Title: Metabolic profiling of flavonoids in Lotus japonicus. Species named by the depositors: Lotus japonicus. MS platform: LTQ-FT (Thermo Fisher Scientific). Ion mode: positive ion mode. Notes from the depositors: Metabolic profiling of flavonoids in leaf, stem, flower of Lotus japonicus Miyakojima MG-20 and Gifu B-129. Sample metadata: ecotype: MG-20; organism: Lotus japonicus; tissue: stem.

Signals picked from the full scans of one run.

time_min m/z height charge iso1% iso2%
29.02 433.1132 9.8e4 1 31 -
29.02 595.1662 9.7e4 1 25 -
29.02 776.1926 8.8e4 2 78 -
29.02 252.4089 5.5e4 3 39 -
29.02 252.4055 4.2e4 3 30 -
29.02 379.1079 3.8e4 2 30 -
29.02 389.6009 3.8e4 2 39 -
29.02 795.1751 3.4e4 - - -
29.02 1365.4936 3.3e4 1 67 -
29.06 252.4070 4.7e4 3 46 -
29.14 1134.6844 2.9e4 - - -
29.25 544.2980 3.1e4 - - -
29.29 1134.5585 3.1e4 - - -
29.42 370.1111 7.2e4 - - -
29.42 266.2326 4.6e4 - - -
29.42 307.0925 3.1e4 - - -
29.55 387.2016 3.9e4 - - -
29.62 908.2437 2.4e5 1 45 12
29.62 886.2614 1.7e5 1 40 -
29.62 249.2061 5.9e4 - - -
29.77 928.3801 1.4e5 - - -
29.77 928.6656 1.3e5 - - -
29.77 928.2374 1.3e5 - - -
29.77 928.5235 1.1e5 - - -
29.77 928.0941 8.7e4 1 45 -
29.77 1299.3300 8.3e4 - - -
29.77 927.9507 8.0e4 1 73 -
29.77 1299.5305 7.3e4 - - -
29.77 832.3244 6.7e4 1 35 -
29.77 928.8090 6.6e4 - - -
29.77 271.1879 5.3e4 - - -
29.77 1298.9298 5.0e4 1 123 -
29.77 1299.7301 5.0e4 - - -
29.77 1298.7291 2.9e4 - - -
29.77 837.2800 2.8e4 - - -
29.83 1082.6083 9.0e4 3 157 -
29.83 1299.1298 8.0e4 1 36 -
29.83 1082.4420 5.8e4 3 225 -
29.83 870.2675 4.4e4 - - -
29.83 1140.6564 3.5e4 - - -
29.87 465.1734 4.3e4 - - -
29.87 460.2181 4.0e4 - - -
30.00 271.1880 5.6e4 1 17 -
30.00 829.2408 4.6e4 1 37 -
30.25 557.1984 5.3e4 1 33 -
30.38 370.1710 2.9e4 - - -
30.38 235.1805 2.9e4 - - -
30.44 376.0383 1.2e5 - - -
30.44 520.2030 5.6e4 1 22 -
30.44 485.1658 5.4e4 1 22 -
30.44 525.1583 5.1e4 1 23 -
30.50 843.2202 7.3e4 1 34 -
30.63 862.2416 7.6e4 1 39 -
30.69 266.2326 4.5e4 - - -
30.82 370.1710 2.3e5 - - -
30.82 375.1264 1.7e5 - - -
30.82 1118.7237 1.5e5 1 68 -
30.82 610.1752 5.4e4 - - -
30.82 370.1667 4.5e4 - - -
30.82 749.2461 4.2e4 - - -
30.82 1146.7548 3.8e4 1 80 31
30.82 588.1932 3.7e4 - - -
30.82 550.8490 3.3e4 - - -
30.82 375.1232 3.2e4 - - -
30.82 353.1444 2.9e4 - - -
30.88 1139.6531 5.9e4 - - -
30.88 249.2060 5.0e4 - - -
30.88 335.1338 3.5e4 - - -
31.02 727.2086 3.4e5 1 39 10
31.02 749.1907 8.0e4 1 42 -
31.07 843.2559 3.2e4 - - -
31.07 865.2377 3.0e4 - - -
31.37 249.2060 5.4e4 - - -
31.49 843.2565 5.4e4 1 42 -
31.56 235.1805 3.5e4 - - -
31.63 480.1690 5.2e4 1 30 -
31.69 266.2326 4.6e4 - - -
31.75 271.1880 5.8e4 1 21 -
31.82 611.1611 2.0e5 1 28 -
31.82 633.1431 4.4e4 - - -
31.90 679.2240 6.1e4 - - -
31.90 714.2612 4.5e4 1 35 -
32.16 271.1880 5.7e4 - - -
32.16 757.2195 4.2e4 1 30 -
32.35 480.1690 5.8e4 1 30 -
32.35 249.2061 4.7e4 1 20 -
32.35 266.2326 4.0e4 1 21 -
32.74 548.2344 3.9e4 - - -
32.74 513.1973 3.7e4 - - -
32.99 271.1880 5.5e4 1 19 -
32.99 703.2590 3.5e4 - - -
33.05 681.2771 3.3e5 1 36 8
33.09 595.1660 1.4e6 1 30 4
33.09 1211.3066 2.3e5 1 56 27
33.09 297.5833 1.2e5 2 28 -
33.09 297.5810 5.9e4 2 55 -
33.09 709.2342 3.1e4 - - -
33.09 614.1396 3.0e4 - - -
33.12 617.1480 1.8e5 1 31 4
33.12 266.2326 4.4e4 - - -
